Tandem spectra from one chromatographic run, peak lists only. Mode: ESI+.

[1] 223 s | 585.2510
124.0758, 125 | 133.0890, 205 | 147.0622, 118 |
177.1169, 142 | 279.0596, 104 | 343.0017, 111 |
345.1082, 139 | 413.9815, 170 | 489.0973, 139 |
522.1258, 104 | 522.9752, 243 | 535.1389, 118 |
552.1027, 160 | 558.0166, 319 | 582.3266, 340 |
582.8212, 240 | 583.3197, 149 | 585.2485, 1000

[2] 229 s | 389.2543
111.0460, 78 | 115.9633, 75 | 133.0315, 72 |
209.1176, 83 | 214.1676, 86 | 218.0035, 81 |
239.1807, 75 | 244.1227, 69 | 246.8024, 83 |
283.2672, 97 | 288.1390, 89 | 321.8072, 67 |
356.0376, 75 | 368.1535, 131 | 369.1858, 69 |
371.2516, 131 | 387.2248, 78 | 389.2521, 1000

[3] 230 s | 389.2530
136.8820, 30 | 153.0716, 30 | 159.1002, 34 |
159.1173, 31 | 198.1394, 41 | 199.0749, 34 |
211.1025, 32 | 227.9289, 39 | 257.0853, 125 |
261.1883, 31 | 266.1183, 33 | 284.0240, 32 |
297.9990, 35 | 340.6512, 35 | 350.0347, 35 |
353.2377, 31 | 387.1711, 32 | 389.2507, 1000

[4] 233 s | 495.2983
159.1209, 55 | 258.0691, 49 | 264.7452, 47 |
343.2169, 59 | 351.2248, 59 | 380.0992, 55 |
396.3291, 545 | 397.3299, 223 | 398.3335, 133 |
414.1958, 102 | 414.2396, 61 | 414.3352, 1000 |
415.3370, 338 | 416.3348, 49 | 435.2602, 47 |
451.2441, 59 | 460.4463, 49 | 495.2935, 182

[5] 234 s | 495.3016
149.1102, 43 | 195.1402, 46 | 205.0940, 51 |
285.8528, 40 | 396.3257, 407 | 397.3285, 209 |
414.3357, 1000 | 415.3416, 263 | 495.2975, 198

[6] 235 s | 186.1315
89.0415, 120 | 97.0471, 71 | 114.9726, 75 |
126.0535, 107 | 127.0960, 263 | 128.0904, 65 |
128.9497, 52 | 141.9632, 71 | 145.1048, 571 |
159.0147, 133 | 161.9500, 58 | 162.0086, 78 |
163.1164, 1000 | 164.1146, 234 | 169.9750, 65 |
181.1283, 428 | 181.9453, 52 | 186.1309, 175

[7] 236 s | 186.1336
85.0645, 92 | 107.0486, 64 | 109.0343, 95 |
127.0719, 78 | 127.0944, 286 | 136.9538, 87 |
145.1071, 214 | 147.1060, 49 | 158.9780, 52 |
159.9772, 52 | 163.0869, 90 | 163.1160, 1000 |
164.1194, 168 | 165.1079, 72 | 169.1249, 58 |
181.1237, 355 | 181.9500, 153

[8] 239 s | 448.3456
121.0707, 67 | 128.0726, 96 | 147.0666, 79 |
157.1044, 61 | 205.0542, 55 | 304.0508, 55 |
305.2269, 55 | 313.9845, 67 | 315.1498, 59 |
323.0319, 61 | 375.0286, 61 | 402.0894, 57 |
428.3183, 141 | 430.2912, 61 | 430.3326, 1000 |
431.3333, 419 | 432.2642, 61 | 448.3393, 120

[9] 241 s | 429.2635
83.0872, 72 | 85.0653, 58 | 95.0885, 67 |
124.0807, 69 | 145.0527, 58 | 191.1219, 58 |
203.8549, 85 | 215.0945, 74 | 234.1115, 65 |
272.1098, 60 | 287.9489, 63 | 296.1906, 60 |
314.8458, 56 | 319.0968, 67 | 369.0168, 65 |
394.1059, 56 | 412.0247, 58 | 429.2621, 1000

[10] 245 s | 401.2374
97.0639, 203 | 117.9620, 170 | 145.0977, 224 |
225.1267, 174 | 307.2018, 195 | 328.9973, 187 |
336.0118, 187 | 350.1839, 187 | 366.9937, 303 |
367.2294, 386 | 368.2329, 216 | 377.0033, 249 |
378.0045, 278 | 381.0174, 208 | 382.0148, 386 |
383.2193, 170 | 385.2374, 477 | 401.2345, 1000

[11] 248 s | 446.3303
97.0660, 45 | 112.0731, 52 | 148.0604, 46 |
175.1468, 48 | 209.1342, 44 | 279.0624, 49 |
289.1431, 66 | 347.1764, 41 | 372.2561, 44 |
391.3005, 43 | 404.0972, 40 | 428.2552, 41 |
428.3158, 1000 | 429.3216, 301 | 430.3308, 80 |
431.3402, 110 | 446.3276, 249

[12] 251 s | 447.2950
83.0887, 19 | 136.1196, 17 | 160.0469, 20 |
161.1329, 23 | 162.1337, 23 | 203.1419, 22 |
227.1636, 19 | 243.1352, 17 | 315.1157, 17 |
353.2491, 18 | 384.2611, 18 | 403.1524, 19 |
405.2608, 16 | 417.0965, 17 | 420.1715, 18 |
428.3177, 368 | 429.3169, 130 | 447.2930, 1000

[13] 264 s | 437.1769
80.9738, 47 | 121.0701, 60 | 129.0684, 44 |
171.0705, 67 | 175.1134, 82 | 176.1097, 43 |
187.1484, 41 | 235.1334, 119 | 236.1305, 50 |
243.0996, 38 | 256.9863, 70 | 348.1570, 41 |
371.0451, 38 | 374.8340, 37 | 375.9582, 52 |
377.1598, 176 | 387.2216, 61 | 437.1825, 1000

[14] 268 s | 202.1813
95.0891, 108 | 131.0876, 60 | 131.9796, 78 |
133.9846, 72 | 139.0258, 93 | 174.1865, 123 |
184.1693, 84 | 202.1815, 1000

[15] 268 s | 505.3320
107.0802, 600 | 133.0999, 600 | 177.1081, 700 |
200.0404, 680 | 235.1271, 780 | 243.1019, 600 |
247.0199, 560 | 248.0844, 540 | 249.1518, 520 |
254.0858, 620 | 255.2160, 1000 | 325.1976, 500 |
406.2656, 520 | 457.9691, 580 | 459.7839, 560 |
469.3372, 700 | 485.3510, 560 | 503.2019, 520

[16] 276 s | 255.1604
104.1095, 110 | 109.0654, 93 | 127.1135, 110 |
135.0787, 93 | 143.0866, 103 | 151.1522, 100 |
153.0941, 138 | 153.1293, 124 | 167.1423, 131 |
177.1292, 107 | 193.1610, 114 | 195.1373, 1000 |
196.1430, 179 | 199.1014, 97 | 236.0957, 110 |
237.1856, 103 | 239.1397, 172 | 255.1605, 624

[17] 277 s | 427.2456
140.9957, 69 | 167.0470, 72 | 171.0796, 67 |
190.9787, 87 | 237.0787, 69 | 247.1455, 67 |
264.1721, 69 | 281.1010, 67 | 321.8858, 85 |
325.0973, 67 | 333.9002, 67 | 344.0988, 75 |
364.9910, 69 | 380.1112, 85 | 391.3965, 85 |
409.3093, 75 | 425.2134, 118 | 427.2483, 1000

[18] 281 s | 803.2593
193.1634, 95 | 269.1767, 95 | 381.1674, 95 |
496.1002, 100 | 517.1529, 160 | 526.1282, 120 |
527.1302, 122 | 528.1495, 212 | 529.1406, 125 |
533.1585, 165 | 594.1758, 97 | 640.2402, 317 |
642.2393, 257 | 644.0152, 130 | 678.1740, 127 |
679.1857, 170 | 760.4797, 110 | 803.2568, 1000

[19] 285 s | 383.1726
81.0618, 38 | 95.0838, 38 | 119.0876, 45 |
121.1022, 228 | 203.1054, 52 | 209.9404, 41 |
215.0215, 41 | 289.9843, 43 | 319.1853, 45 |
321.1684, 132 | 323.1440, 163 | 324.1557, 45 |
337.2158, 43 | 359.0157, 68 | 361.0330, 41 |
373.0219, 41 | 381.1861, 380 | 383.1684, 1000

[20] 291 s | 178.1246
119.0501, 196 | 136.9303, 63 | 154.9453, 63 |
159.0096, 47 | 166.9170, 39 | 178.1235, 1000

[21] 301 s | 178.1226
119.0479, 130 | 178.1224, 1000

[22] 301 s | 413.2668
143.0140, 83 | 149.1007, 62 | 179.1004, 58 |
213.0519, 95 | 237.1205, 52 | 281.1281, 52 |
295.1987, 114 | 341.1617, 86 | 354.1805, 65 |
359.2512, 89 | 387.1379, 49 | 411.0996, 92 |
411.1995, 92 | 411.2458, 185 | 411.3189, 151 |
413.2714, 1000

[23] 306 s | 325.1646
99.0816, 54 | 123.1191, 98 | 130.9905, 46 |
135.1172, 48 | 145.1049, 56 | 177.0172, 64 |
177.1155, 62 | 187.1571, 50 | 197.0228, 58 |
219.0920, 58 | 243.1513, 83 | 251.0075, 116 |
263.1627, 48 | 265.1404, 232 | 284.1856, 46 |
295.0190, 48 | 323.1847, 216 | 325.1609, 1000

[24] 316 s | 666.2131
239.1212, 73 | 335.1702, 167 | 357.1452, 158 |
371.2505, 89 | 412.1334, 78 | 437.1914, 355 |
454.1215, 84 | 518.1503, 118 | 575.1747, 102 |
576.1720, 118 | 591.1848, 89 | 621.2016, 82 |
648.1964, 311 | 649.1965, 202 | 650.1963, 209 |
650.2493, 91 | 651.2236, 96 | 666.2072, 1000

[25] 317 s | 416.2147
119.0854, 1000 | 120.0889, 164 | 135.0828, 186 |
416.2164, 45

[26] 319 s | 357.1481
85.0537, 46 | 109.1024, 65 | 136.9336, 58 |
177.9642, 76 | 178.1754, 54 | 187.1497, 70 |
201.1622, 46 | 202.0896, 46 | 207.0716, 56 |
263.2048, 109 | 273.8721, 44 | 287.1587, 71 |
313.1747, 68 | 332.1973, 54 | 341.2594, 56 |
353.1698, 53 | 355.2487, 75 | 357.1477, 1000

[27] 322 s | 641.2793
95.0809, 59 | 131.0714, 61 | 171.1081, 77 |
199.1495, 257 | 235.2035, 56 | 240.2032, 67 |
298.6858, 63 | 357.1581, 67 | 405.1670, 63 |
463.2162, 59 | 519.2621, 94 | 520.1975, 70 |
521.2391, 137 | 579.2955, 122 | 580.2871, 90 |
581.2617, 137 | 639.2991, 378 | 641.2794, 1000

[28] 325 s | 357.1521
109.0329, 60 | 109.1010, 63 | 126.1048, 65 |
131.0846, 73 | 136.1203, 68 | 141.1271, 75 |
147.0326, 80 | 151.1162, 68 | 153.0052, 70 |
156.9818, 85 | 200.0767, 70 | 200.1554, 60 |
207.0849, 65 | 246.2326, 95 | 274.1420, 70 |
297.1241, 78 | 317.1232, 68 | 357.1530, 1000

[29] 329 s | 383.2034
109.0971, 65 | 126.1033, 65 | 155.0080, 81 |
176.1142, 55 | 185.1188, 68 | 201.0862, 72 |
202.9942, 81 | 207.1001, 72 | 235.0922, 111 |
321.2486, 62 | 323.1807, 91 | 381.2415, 143 |
383.1997, 1000

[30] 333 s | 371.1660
81.0379, 57 | 85.1004, 44 | 152.0831, 51 |
189.1292, 42 | 209.9516, 57 | 233.2482, 63 |
241.1539, 53 | 265.2209, 42 | 281.2481, 53 |
324.2348, 53 | 328.2114, 166 | 347.2231, 57 |
349.0169, 55 | 354.2445, 74 | 355.3076, 63 |
358.2977, 48 | 369.2098, 72 | 371.1632, 1000

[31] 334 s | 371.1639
81.0685, 63 | 111.0798, 65 | 119.0831, 82 |
147.1170, 63 | 177.1161, 68 | 195.0694, 85 |
195.1225, 56 | 207.1003, 104 | 245.9356, 65 |
247.9339, 68 | 285.0109, 82 | 285.9487, 68 |
317.9315, 68 | 328.2064, 77 | 329.1887, 99 |
355.3013, 72 | 366.0809, 85 | 371.1606, 1000

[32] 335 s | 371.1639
92.0564, 55 | 169.1217, 44 | 177.1090, 97 |
212.9138, 50 | 265.2129, 66 | 281.2530, 47 |
328.2115, 97 | 330.2245, 44 | 338.0063, 55 |
348.0026, 44 | 353.2391, 72 | 358.0203, 91 |
369.1649, 52 | 369.2541, 88 | 371.1643, 1000

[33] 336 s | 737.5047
167.0791, 96 | 171.1134, 73 | 275.1667, 75 |
321.6725, 73 | 371.1545, 73 | 386.1894, 86 |
419.1914, 73 | 535.3190, 99 | 565.3810, 78 |
565.7603, 81 | 620.3306, 88 | 653.0497, 81 |
679.3278, 62 | 681.6284, 73 | 699.3026, 132 |
734.4506, 65 | 735.3489, 91 | 737.5089, 1000

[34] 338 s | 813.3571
133.0875, 72 | 182.1038, 68 | 201.1303, 82 |
203.1454, 61 | 311.1991, 88 | 321.2558, 59 |
359.1768, 70 | 573.2722, 98 | 575.3493, 76 |
637.3452, 59 | 693.3289, 127 | 733.3598, 65 |
747.2878, 63 | 753.3327, 112 | 754.3340, 194 |
810.3467, 90 | 811.3467, 125 | 813.3518, 1000

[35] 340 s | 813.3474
93.0685, 59 | 119.0847, 61 | 125.0315, 59 |
168.0870, 65 | 311.2077, 67 | 371.2159, 78 |
385.1774, 61 | 469.2491, 72 | 573.2655, 97 |
633.3087, 114 | 691.3357, 112 | 751.3535, 76 |
753.3085, 133 | 754.3739, 93 | 806.7724, 69 |
810.3414, 63 | 811.3679, 293 | 813.3531, 1000

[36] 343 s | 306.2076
100.0289, 54 | 130.0904, 83 | 189.1351, 42 |
192.9743, 62 | 226.9708, 46 | 229.1186, 94 |
229.1456, 339 | 230.1539, 54 | 244.1713, 1000 |
245.1668, 114 | 261.1882, 42 | 291.2157, 48 |
291.2609, 58 | 306.2086, 894

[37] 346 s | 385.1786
115.0871, 59 | 117.9945, 54 | 142.0395, 59 |
258.1416, 61 | 273.1259, 77 | 281.0040, 82 |
312.0231, 84 | 342.2297, 48 | 343.2184, 77 |
356.7585, 74 | 360.2363, 89 | 361.0237, 69 |
369.2704, 69 | 369.3193, 74 | 383.1616, 110 |
383.2144, 43 | 383.2513, 41 | 385.1773, 1000

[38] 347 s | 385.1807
107.0816, 91 | 109.0840, 79 | 161.1392, 85 |
163.1542, 66 | 175.1323, 79 | 207.1766, 66 |
228.0724, 88 | 236.1083, 76 | 288.3161, 91 |
295.1416, 88 | 319.1973, 79 | 340.2780, 76 |
343.1910, 66 | 351.0303, 76 | 351.3042, 50 |
359.2223, 85 | 360.2349, 141 | 385.1794, 1000

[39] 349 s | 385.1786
85.1020, 80 | 101.0724, 61 | 171.0082, 77 |
200.8597, 68 | 253.1985, 64 | 322.2732, 104 |
325.1997, 68 | 344.1947, 83 | 346.6966, 89 |
352.0257, 71 | 359.7619, 92 | 363.1930, 52 |
368.3463, 68 | 383.2627, 233 | 385.1816, 1000

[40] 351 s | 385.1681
190.1618, 559 | 223.1783, 706 | 239.0892, 618 |
266.0904, 1000 | 267.1986, 588 | 274.1455, 824 |
277.2520, 529 | 342.2262, 529 | 383.2092, 588

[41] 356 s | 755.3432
133.1033, 65 | 163.1620, 65 | 185.1353, 49 |
253.1948, 98 | 271.2072, 51 | 313.2078, 47 |
322.0882, 45 | 455.2323, 49 | 515.2574, 116 |
516.1959, 47 | 575.2696, 60 | 695.3246, 356 |
696.3261, 123 | 697.3401, 52 | 752.3882, 80 |
753.3737, 120 | 753.5004, 245 | 755.3459, 1000

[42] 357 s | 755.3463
129.0785, 55 | 155.0890, 50 | 183.1194, 52 |
199.1412, 63 | 253.1954, 102 | 394.2274, 48 |
455.2500, 68 | 515.2713, 57 | 575.2737, 85 |
635.3052, 87 | 693.3581, 74 | 695.3352, 151 |
696.3268, 114 | 697.3289, 49 | 752.0704, 47 |
753.3727, 130 | 753.4984, 218 | 755.3538, 1000

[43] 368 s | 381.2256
91.0511, 42 | 161.1365, 68 | 171.0048, 51 |
187.1118, 58 | 192.0554, 84 | 199.1373, 44 |
220.0766, 70 | 223.1384, 63 | 261.1858, 51 |
291.1754, 61 | 309.1221, 63 | 321.1995, 84 |
323.1988, 44 | 338.3618, 51 | 341.2085, 203 |
360.2319, 133 | 379.2565, 49 | 381.2299, 1000

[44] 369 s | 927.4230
145.0998, 83 | 151.1090, 77 | 185.1363, 74 |
187.1448, 66 | 195.1171, 64 | 225.1665, 96 |
339.2222, 64 | 389.2768, 77 | 507.2655, 83 |
525.2642, 96 | 568.2946, 74 | 633.4177, 68 |
747.3768, 85 | 856.4687, 70 | 867.4043, 226 |
868.3972, 79 | 925.4409, 217 | 927.4214, 1000

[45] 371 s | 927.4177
123.1147, 81 | 137.0177, 65 | 166.0899, 69 |
324.2418, 67 | 329.1497, 77 | 507.2752, 110 |
626.3473, 93 | 709.4380, 67 | 807.3613, 73 |
841.4205, 75 | 866.4459, 65 | 867.4055, 138 |
868.4061, 110 | 876.9532, 65 | 923.0602, 114 |
924.4366, 81 | 925.4357, 156 | 927.4213, 1000

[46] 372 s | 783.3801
121.1012, 69 | 187.1417, 54 | 247.2059, 54 |
377.2489, 51 | 483.2760, 151 | 543.2972, 127 |
594.4066, 61 | 601.3669, 52 | 603.3115, 54 |
663.3365, 115 | 723.3666, 247 | 724.3625, 149 |
769.5261, 54 | 779.3813, 54 | 779.4259, 64 |
781.4022, 236 | 781.5159, 57 | 783.3818, 1000

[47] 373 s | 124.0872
79.0521, 62 | 83.0561, 46 | 98.0587, 57 |
113.9634, 62 | 115.9650, 48 | 124.0883, 1000

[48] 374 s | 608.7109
85.1018, 226 | 89.0568, 252 | 121.0662, 159 |
133.0879, 527 | 144.0788, 272 | 210.1219, 168 |
229.1974, 1000 | 232.1257, 165 | 247.2074, 194 |
298.1698, 188 | 311.2204, 171 | 491.2622, 148 |
551.2805, 380 | 595.3367, 159 | 601.7181, 183 |
606.7076, 156 | 607.0532, 142 | 608.7156, 275

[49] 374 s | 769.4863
89.0592, 329 | 118.0932, 143 | 133.0877, 221 |
165.0921, 146 | 177.1119, 244 | 247.2071, 309 |
291.2359, 160 | 309.1992, 155 | 335.2594, 172 |
451.2288, 138 | 758.9996, 169 | 760.4723, 206 |
766.5037, 255 | 766.9160, 138 | 767.0216, 223 |
767.3882, 172 | 767.4916, 232 | 769.4868, 1000

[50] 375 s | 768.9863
89.0591, 229 | 121.0667, 157 | 131.0690, 109 |
133.0886, 282 | 165.0909, 58 | 175.1005, 61 |
177.1144, 100 | 247.2093, 187 | 287.1502, 67 |
291.2324, 163 | 309.1812, 58 | 335.2650, 92 |
668.0072, 60 | 758.4858, 120 | 760.4723, 65 |
766.5089, 481 | 767.0090, 414 | 768.9872, 1000

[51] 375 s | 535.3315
85.1003, 439 | 89.0596, 688 | 117.0696, 312 |
121.0619, 561 | 127.1495, 478 | 133.0832, 446 |
146.0932, 433 | 155.0980, 318 | 166.0893, 471 |
177.1107, 1000 | 219.1427, 350 | 221.1412, 554 |
254.1432, 567 | 264.1593, 350 | 291.2334, 783 |
311.2045, 611 | 355.2182, 401 | 407.2079, 420

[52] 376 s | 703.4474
89.0573, 205 | 121.0675, 227 | 131.0752, 138 |
133.0867, 634 | 144.0774, 181 | 177.1135, 220 |
221.1385, 197 | 243.1532, 126 | 247.2076, 361 |
291.2321, 207 | 399.2552, 113 | 451.2252, 177 |
692.4645, 136 | 694.4355, 304 | 695.4284, 119 |
700.4863, 156 | 700.9668, 202 | 703.4482, 1000

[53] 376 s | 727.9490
85.1003, 80 | 89.0610, 99 | 124.0789, 124 |
133.0872, 171 | 177.1110, 99 | 243.1587, 106 |
247.2066, 251 | 265.1671, 80 | 291.2333, 84 |
363.1839, 76 | 375.1985, 80 | 385.1809, 78 |
419.2191, 91 | 451.2352, 147 | 716.9522, 111 |
724.9587, 939 | 725.4621, 1000 | 725.9646, 485

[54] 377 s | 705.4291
89.0610, 52 | 121.0658, 59 | 127.1498, 34 |
133.0873, 64 | 165.0899, 53 | 166.0943, 56 |
177.1124, 129 | 209.1234, 34 | 221.1381, 55 |
232.1435, 33 | 243.1537, 44 | 291.2335, 44 |
451.2357, 41 | 694.4293, 70 | 694.9302, 46 |
702.9435, 517 | 703.4484, 514 | 705.4223, 1000

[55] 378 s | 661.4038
87.0427, 37 | 89.0610, 94 | 102.0688, 42 |
133.0867, 78 | 144.0765, 46 | 166.0934, 36 |
177.1149, 112 | 221.1365, 83 | 227.2064, 49 |
248.2040, 36 | 265.1638, 45 | 291.2355, 44 |
451.2308, 47 | 650.9151, 51 | 658.3824, 41 |
658.9148, 313 | 659.4183, 280 | 661.3979, 1000

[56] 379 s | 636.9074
85.1026, 73 | 89.0596, 142 | 121.0674, 79 |
133.0872, 292 | 147.0851, 83 | 177.1120, 148 |
247.2054, 117 | 291.2312, 120 | 377.2398, 71 |
577.3365, 93 | 579.3212, 69 | 625.8953, 75 |
628.3956, 224 | 628.8939, 186 | 634.4328, 123 |
634.9277, 104 | 635.3524, 140 | 636.9050, 1000

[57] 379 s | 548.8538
89.0610, 1000 | 121.0650, 709 | 123.1185, 500 |
133.0842, 839 | 147.0827, 597 | 175.0970, 524 |
177.1106, 1000 | 188.1057, 427 | 199.1236, 548 |
243.1511, 460 | 247.2095, 581 | 267.1650, 419 |
431.2791, 436 | 491.3001, 669 | 537.8669, 419 |
540.3444, 871 | 540.8430, 605 | 548.8595, 968

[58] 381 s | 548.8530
85.1002, 455 | 89.0616, 828 | 121.0651, 372 |
133.0858, 506 | 165.0923, 350 | 166.0875, 328 |
188.0993, 611 | 231.2067, 417 | 232.1369, 372 |
247.2009, 450 | 254.1479, 372 | 335.2509, 383 |
431.2700, 489 | 491.2942, 700 | 537.8670, 383 |
540.3384, 372 | 540.8417, 422 | 548.8513, 1000

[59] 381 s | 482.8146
85.1017, 561 | 86.1078, 479 | 89.0611, 663 |
121.0638, 623 | 133.0887, 551 | 144.0780, 643 |
147.0818, 408 | 165.0899, 1000 | 188.1055, 510 |
209.1135, 775 | 210.1178, 541 | 227.2044, 449 |
253.1367, 418 | 270.1625, 398 | 411.2279, 551 |
474.7999, 673 | 480.2751, 592 | 482.8190, 521

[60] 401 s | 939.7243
343.2229, 1000 | 344.2256, 200 | 641.4756, 230 |
642.4772, 96

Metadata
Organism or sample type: Homo sapiens
MS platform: maXis
Study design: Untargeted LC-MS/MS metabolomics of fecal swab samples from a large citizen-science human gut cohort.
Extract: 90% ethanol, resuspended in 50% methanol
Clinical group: unhealthy (not otherwise specified)
Material: feces
Project: AmericanGut3K dataset
Tags: Fecal
Repository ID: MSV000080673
